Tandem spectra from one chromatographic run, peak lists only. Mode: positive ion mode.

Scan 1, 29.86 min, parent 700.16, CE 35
m/z 260.02 9% / 261.05 7% / 331.09 5% / 332.13 10% / 347.13 100% / 348.13 83% / 353.07 16% / 354.15 11%.

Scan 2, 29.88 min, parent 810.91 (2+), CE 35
m/z 308.25 7% / 439.20 5% / 456.34 4% / 657.66 4% / 666.12 23% / 680.05 98% / 681.20 7% / 722.70 26% / 728.14 5% / 736.34 99% / 736.98 100% / 788.18 34% / 792.77 7% / 793.62 12% / 994.45 9% / 1065.54 12% / 1066.59 7% / 1164.56 33% / 1165.54 21% / 1221.58 15% / 1222.71 7% / 1358.74 4%.

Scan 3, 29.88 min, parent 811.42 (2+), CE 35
m/z 666.23 11% / 680.29 38% / 680.99 14% / 723.14 15% / 736.77 100% / 737.56 25% / 788.42 18% / 789.20 5% / 793.61 7% / 802.16 9% / 1065.48 4% / 1066.45 7% / 1164.47 10% / 1165.54 19% / 1166.54 6% / 1221.59 4% / 1222.56 7%.

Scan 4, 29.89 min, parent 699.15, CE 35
m/z 260.11 9% / 314.12 5% / 331.10 6% / 347.08 100% / 353.16 16%.

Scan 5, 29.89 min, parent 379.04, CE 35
m/z 310.14 39% / 311.02 100%.

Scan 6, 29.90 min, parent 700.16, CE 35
m/z 260.11 9% / 261.17 7% / 314.12 4% / 331.15 6% / 332.11 7% / 347.17 100% / 348.15 62% / 353.02 15% / 354.11 9%.

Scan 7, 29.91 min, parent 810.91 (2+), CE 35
m/z 665.85 15% / 666.59 12% / 680.07 90% / 681.00 8% / 722.38 14% / 723.01 11% / 727.77 10% / 736.39 100% / 737.02 83% / 780.25 4% / 788.17 30% / 792.87 6% / 793.65 14% / 801.75 7% / 994.48 7% / 1065.53 14% / 1066.62 6% / 1164.56 31% / 1165.53 13% / 1221.56 11% / 1222.62 5%.

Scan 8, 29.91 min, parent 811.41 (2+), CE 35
m/z 666.21 14% / 679.82 23% / 680.52 32% / 722.70 12% / 736.62 100% / 737.48 23% / 787.91 8% / 788.60 17% / 793.08 6% / 794.01 7% / 801.74 6% / 1065.43 6% / 1066.47 5% / 1164.57 13% / 1165.52 12% / 1221.53 6% / 1222.55 5%.

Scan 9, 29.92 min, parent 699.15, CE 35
m/z 260.16 8% / 314.06 5% / 331.11 6% / 347.17 100% / 353.15 13%.

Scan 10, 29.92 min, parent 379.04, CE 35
m/z 310.14 40% / 311.12 100%.

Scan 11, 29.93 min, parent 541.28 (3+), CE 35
m/z 491.52 12% / 509.91 8% / 525.82 7% / 680.26 6% / 736.84 100% / 737.46 8%.

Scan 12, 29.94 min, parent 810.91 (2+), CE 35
m/z 666.21 21% / 680.05 74% / 680.92 14% / 722.66 26% / 727.64 10% / 728.34 4% / 736.33 75% / 737.01 100% / 788.16 30% / 793.21 8% / 794.02 5% / 801.66 9% / 994.46 7% / 1065.42 10% / 1066.57 6% / 1164.59 27% / 1165.63 19% / 1221.49 11% / 1222.60 9% / 1223.55 4%.

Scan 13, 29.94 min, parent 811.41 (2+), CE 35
m/z 666.13 13% / 680.13 49% / 680.99 10% / 722.72 11% / 727.71 4% / 736.64 100% / 737.49 24% / 787.82 7% / 788.48 13% / 793.14 6% / 794.02 8% / 801.83 5% / 994.48 4% / 1065.45 6% / 1066.46 5% / 1164.50 13% / 1165.48 14% / 1221.62 4%.

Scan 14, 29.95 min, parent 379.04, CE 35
m/z 310.02 30% / 311.02 100%.

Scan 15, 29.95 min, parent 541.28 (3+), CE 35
m/z 491.50 13% / 509.85 9% / 525.91 7% / 736.73 100% / 737.41 16%.

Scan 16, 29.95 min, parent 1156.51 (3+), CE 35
m/z 1070.75 18% / 1085.72 20% / 1093.34 62% / 1094.23 21% / 1102.67 23% / 1107.42 33% / 1111.53 33% / 1113.43 29% / 1117.15 100% / 1118.16 19% / 1122.69 44% / 1123.30 84% / 1126.23 90% / 1126.95 31% / 1132.21 19% / 1135.19 38% / 1138.40 18% / 1140.73 29% / 1141.37 48% / 1395.11 18% / 1501.62 26% / 1502.64 20%.

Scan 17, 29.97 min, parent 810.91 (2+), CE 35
m/z 666.17 11% / 680.07 45% / 680.92 6% / 722.68 9% / 727.76 4% / 736.59 100% / 737.45 9% / 788.11 17% / 793.23 7% / 801.81 6% / 1065.53 6% / 1066.52 4% / 1164.55 12% / 1165.57 9% / 1221.65 7%.

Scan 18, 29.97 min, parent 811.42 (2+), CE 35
m/z 666.18 12% / 680.11 46% / 680.99 11% / 722.76 12% / 728.01 6% / 736.67 100% / 737.56 19% / 788.22 17% / 789.07 6% / 793.21 6% / 794.05 8% / 801.78 6% / 1065.47 6% / 1066.54 5% / 1164.56 14% / 1165.58 13% / 1221.59 6% / 1222.64 5%.

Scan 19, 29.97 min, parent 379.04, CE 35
m/z 310.04 29% / 311.01 100%.

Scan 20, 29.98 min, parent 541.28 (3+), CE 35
m/z 491.56 11% / 509.91 7% / 680.23 5% / 736.82 100%.

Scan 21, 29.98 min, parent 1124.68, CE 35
m/z 994.56 4% / 995.70 7% / 1038.74 4% / 1065.66 48% / 1066.64 100% / 1096.77 4% / 1105.71 11% / 1106.68 24%.

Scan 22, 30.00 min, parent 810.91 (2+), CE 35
m/z 308.17 4% / 665.87 16% / 666.50 9% / 679.80 45% / 680.46 50% / 722.66 24% / 727.83 13% / 736.38 100% / 737.02 86% / 787.88 18% / 788.58 23% / 793.19 12% / 793.97 6% / 994.48 6% / 1065.49 14% / 1066.55 5% / 1136.62 5% / 1164.50 30% / 1165.47 19% / 1166.54 6% / 1221.50 12% / 1222.60 7%.

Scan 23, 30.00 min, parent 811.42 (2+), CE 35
m/z 665.86 8% / 666.62 13% / 680.19 66% / 680.97 11% / 722.66 12% / 723.51 6% / 727.65 4% / 728.33 5% / 736.34 55% / 737.01 100% / 737.94 7% / 788.24 23% / 789.02 5% / 793.52 16% / 801.89 10% / 1065.46 5% / 1066.42 11% / 1164.56 18% / 1165.59 16% / 1166.61 6% / 1221.59 9% / 1222.59 8%.

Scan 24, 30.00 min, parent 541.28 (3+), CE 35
m/z 491.58 12% / 498.09 6% / 509.92 10% / 525.95 5% / 680.27 5% / 736.87 100%.

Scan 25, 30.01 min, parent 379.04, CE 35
m/z 310.14 42% / 311.02 100%.

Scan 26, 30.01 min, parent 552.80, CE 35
m/z 210.09 22% / 324.28 39% / 325.10 49% / 376.56 25% / 390.62 36% / 426.22 63% / 451.29 21% / 457.04 27% / 461.01 22% / 466.27 39% / 468.14 40% / 473.72 33% / 494.43 28% / 498.14 38% / 519.90 23% / 521.91 26% / 529.47 30% / 530.55 27% / 533.59 26% / 538.82 38% / 541.83 100% / 543.55 22%.

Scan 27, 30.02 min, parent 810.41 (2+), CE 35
m/z 439.32 5% / 626.36 5% / 665.92 22% / 666.60 9% / 680.06 92% / 680.93 11% / 722.62 24% / 723.61 6% / 727.75 11% / 736.32 89% / 737.03 100% / 788.14 38% / 788.97 5% / 793.58 10% / 801.75 9% / 994.47 5% / 1065.43 11% / 1066.48 9% / 1164.53 30% / 1165.60 18% / 1221.46 16% / 1222.59 8%.

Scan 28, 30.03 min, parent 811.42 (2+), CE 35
m/z 666.11 14% / 679.88 21% / 680.55 47% / 722.74 17% / 723.64 4% / 727.74 4% / 728.57 5% / 736.35 47% / 737.05 100% / 788.21 25% / 789.10 9% / 793.57 12% / 801.97 9% / 994.44 4% / 1065.50 7% / 1066.52 6% / 1164.55 17% / 1165.57 16% / 1166.65 7% / 1221.65 6% / 1222.63 9%.

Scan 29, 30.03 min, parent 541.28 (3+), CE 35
m/z 491.50 12% / 509.82 8% / 526.01 7% / 680.23 5% / 736.83 100%.

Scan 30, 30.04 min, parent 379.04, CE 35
m/z 310.04 29% / 311.01 100%.

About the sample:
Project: Comparison of leaf metabolites among spinach varieties 2
Repository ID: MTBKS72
